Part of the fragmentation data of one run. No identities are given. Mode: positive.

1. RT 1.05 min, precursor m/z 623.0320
393.9749:16 455.9938:27 475.9956:20 477.9905:44 540.0090:100 558.0203:29 623.0334:74

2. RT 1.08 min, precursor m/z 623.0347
351.9570:24 393.9750:28 413.9785:21 415.9721:24 455.9813:29 477.9876:54 540.0045:75 541.0111:19 558.0262:46 623.0349:100

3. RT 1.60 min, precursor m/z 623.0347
393.9742:51 477.9830:34 540.0099:80 558.0153:33 623.0313:100

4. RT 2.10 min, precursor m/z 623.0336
393.9717:23 477.9947:33 540.0073:94 558.0186:67 623.0270:100

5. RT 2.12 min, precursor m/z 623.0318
331.9559:26 393.9690:19 455.9921:21 477.9613:22 540.0057:83 558.0235:28 623.0336:100

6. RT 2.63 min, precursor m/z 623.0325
393.9692:39 413.9726:27 455.9959:48 476.0026:50 477.9893:47 540.0035:96 558.0204:53 623.0298:100

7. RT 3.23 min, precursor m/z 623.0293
331.9500:27 393.9690:30 415.9722:27 455.9879:24 477.9947:20 540.0048:100 541.0184:32 558.0142:33 623.0361:55

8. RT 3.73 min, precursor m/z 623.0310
393.9737:31 475.9951:28 540.0125:80 558.0261:31 623.0341:100

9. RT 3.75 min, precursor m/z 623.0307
351.9513:37 413.9717:22 477.9931:43 540.0062:100 558.0231:46 623.0342:83

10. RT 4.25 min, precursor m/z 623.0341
125.9927:33 245.9316:26 393.9673:31 413.9722:26 477.9825:42 540.0064:100 558.0155:45 623.0352:67

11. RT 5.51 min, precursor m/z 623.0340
123.0357:50 307.1159:51 353.9561:41 415.9719:57 475.9859:93 477.9885:57 540.0065:93 541.0181:46 623.0332:100

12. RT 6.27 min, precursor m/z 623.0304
123.0405:32 251.1163:36 455.9926:33 475.9998:35 477.9875:33 540.0085:100 558.0323:38 623.0394:72

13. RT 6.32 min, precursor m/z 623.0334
335.1447:41 477.9898:63 540.0081:95 541.0037:45 623.0278:100

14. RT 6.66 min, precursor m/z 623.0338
181.0833:36 293.1305:35 393.9750:33 415.9744:32 477.9998:48 539.9988:100 623.0342:88

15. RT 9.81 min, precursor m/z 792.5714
83.0807:2 86.0929:4 95.0820:3 104.1033:2 124.9971:4 135.1137:3 146.9825:3 149.1320:2 184.0720:100 185.0750:10 186.0768:2 265.2498:4 339.2927:3 341.3051:3 352.2834:7 603.5303:5 604.5348:2 605.5507:43 606.5566:19 607.5594:5

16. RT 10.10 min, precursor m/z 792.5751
86.0912:3 95.0813:4 109.0974:2 124.9964:2 146.9804:3 184.0720:100 185.0752:7 186.0760:5 265.2521:4 339.2940:4 341.3060:2 352.2842:2 603.5185:2 604.5446:2 605.5515:24 606.5535:14 607.5537:4

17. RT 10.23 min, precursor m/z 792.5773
86.0927:4 109.0969:3 124.9954:3 146.9790:3 184.0718:100 185.0746:10 186.0770:4 341.3044:2 352.2861:3 603.5304:3 604.5420:3 605.5507:28 606.5540:15 607.5596:3

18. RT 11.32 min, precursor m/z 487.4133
93.0652:5 107.0815:4 123.0382:22 123.1144:4 137.0555:6 137.0921:6 139.0693:4 181.0836:9 197.0776:6 223.0921:4 253.1411:5 255.1193:8 267.1196:4 431.2750:4 431.3561:5 485.2804:4 485.4003:16 487.4141:100

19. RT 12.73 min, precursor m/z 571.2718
121.0584:24 123.0388:100 137.0546:56 151.0709:19 153.0503:22 165.0508:27 181.0811:46 183.0612:27 193.0822:18 195.0987:64 197.0769:23 209.0768:35 210.0826:15 211.0940:15 221.1138:28 237.1084:36 239.0880:18 249.1084:14 253.1038:31 253.1373:17 255.1168:36 267.1225:33 269.1357:24 287.1600:19 295.1159:14 295.1484:15 307.1543:18 309.1699:25 311.1444:33 313.1661:38 325.1620:22 327.1431:15 327.1815:21 329.1583:51 569.3129:22 569.4951:54

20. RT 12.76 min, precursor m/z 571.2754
95.0427:27 121.0598:22 123.0387:100 137.0548:75 163.0719:29 177.0863:30 183.0610:24 195.0963:32 197.0795:39 209.0794:52 211.0954:24 221.1167:28 223.0926:29 225.0749:27 237.1105:53 251.0916:22 251.1244:31 253.1035:35 255.1202:76 265.1405:26 279.1215:27 281.1352:33 283.1179:31 295.1234:38 295.1514:54 309.1326:32 309.1663:49 311.1509:36 313.1616:27 323.1485:25 325.1695:30 327.1445:36 329.1641:42 515.4448:21 569.3058:28 569.4877:94

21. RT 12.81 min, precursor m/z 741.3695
95.0823:5 121.0581:5 123.0393:23 137.0551:18 138.0611:5 163.0727:6 181.0862:6 184.0721:100 185.0773:7 195.1028:5 197.0788:8 207.0977:5 207.1361:4 209.0776:12 223.0907:8 251.1246:5 253.1029:5 255.1192:14 267.1210:9 279.1539:5 281.1346:4 291.1588:5 307.1524:5 325.1634:7 351.1529:5 367.1766:7 369.1924:5 379.1703:4 381.1659:5 383.1760:5 385.1894:9 395.1709:4 399.1988:4 425.1829:6 443.2323:6 605.5494:7

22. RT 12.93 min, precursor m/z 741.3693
123.0384:41 153.0479:9 177.0871:14 181.0791:20 183.0601:9 184.0726:100 193.0811:10 195.0957:17 197.0772:11 207.0990:8 209.0761:14 223.0939:8 237.1106:21 237.1471:8 251.1229:12 253.1437:8 255.1211:9 263.1222:10 267.1209:10 297.1248:8 307.1482:8 309.1715:9 313.1664:9 329.1561:11 339.1439:8 341.1601:14 352.1409:7 353.1940:9 369.1844:10 381.1920:10 383.1678:9 387.1939:8 425.2132:8 439.2292:8 605.5463:12 739.6186:9

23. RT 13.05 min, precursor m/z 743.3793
123.0375:22 137.0546:17 153.0491:9 181.0844:10 183.0605:10 184.0717:100 185.0764:8 193.0838:9 195.0994:14 197.0819:14 209.0777:19 221.1139:8 223.0939:14 235.1277:8 237.1064:9 251.1285:15 255.1180:25 267.1213:20 269.1302:10 279.1544:8 295.1467:10 308.2958:8 309.1685:9 313.1570:9 325.1634:13 329.1600:10 343.1682:9 381.1867:14 383.2015:12 385.1860:11 425.2122:10 427.2318:8 443.2321:10 603.5386:10 605.5530:8 741.6022:12

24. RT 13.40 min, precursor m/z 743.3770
123.0375:26 137.0561:26 177.0889:9 181.0827:13 183.0619:9 184.0717:100 193.0787:11 195.0979:13 197.0765:10 209.0770:16 211.0964:11 221.1126:8 223.0928:17 235.1254:11 239.0877:9 239.1269:8 251.1256:8 253.1073:13 253.1417:10 255.1146:26 265.2509:8 267.1182:7 293.1722:7 323.1466:8 325.1582:9 341.1600:10 353.1573:9 367.1734:9 369.1724:7 381.1844:7 385.1843:15 387.1728:11 399.2059:9 603.5346:19 605.5513:11 741.6393:7

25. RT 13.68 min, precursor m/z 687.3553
123.0383:27 137.0555:12 163.0694:8 165.0492:8 165.0922:10 179.0651:10 181.0804:19 183.0603:11 193.0819:16 195.0971:19 197.0794:12 209.0755:8 211.0942:12 223.0969:9 237.1127:12 251.1247:11 253.1028:10 254.1099:7 255.1201:18 267.1212:15 271.1143:11 283.1156:9 293.1345:10 309.1347:10 309.1702:8 311.1479:14 313.1693:7 323.1458:10 327.1435:7 329.1613:15 341.1538:7 369.1810:10 385.2301:8 397.1808:8 685.4358:100 685.5641:12

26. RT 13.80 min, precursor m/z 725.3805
123.0388:26 137.0543:21 179.0649:7 181.0800:8 193.0791:9 195.0930:11 197.0736:10 209.0733:8 213.1065:7 221.1145:8 223.0907:9 237.1085:10 239.0876:8 253.1052:7 255.1187:12 267.1219:8 293.1387:13 309.1642:10 313.1665:10 321.1699:7 323.1454:9 325.1205:9 329.1575:7 337.2740:8 351.1849:8 353.1541:8 353.1932:7 367.1665:9 381.1820:7 383.2042:7 411.2002:7 421.2249:8 425.2107:8 685.4356:100 686.4427:33 687.4478:13

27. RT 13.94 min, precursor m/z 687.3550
121.0599:16 123.0384:31 137.0562:21 165.0461:8 179.0685:9 181.0835:21 183.0634:16 193.0861:14 195.0977:8 197.0759:12 209.0775:14 211.0954:11 221.1133:8 223.0946:8 237.1109:14 239.0904:7 239.1225:7 253.1438:8 255.1201:35 265.1066:7 295.1507:21 309.1724:7 311.1471:7 313.1667:14 325.1303:7 325.1663:12 327.1825:7 329.1569:21 355.1731:9 365.1996:10 369.1720:9 383.2078:9 385.1846:18 387.1991:11 684.6051:8 685.4374:100

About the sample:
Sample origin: Homo sapiens
Mass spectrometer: maXis
Sample: a blank or control run
Sample: material: sputum; method: Bruker maXis Impact II, C18 reversed-phase LC-MS/MS; clinical group: cystic fibrosis; extract: ethyl acetate and methanol
Project: Longitudinal CF Sputum Samples
Accession: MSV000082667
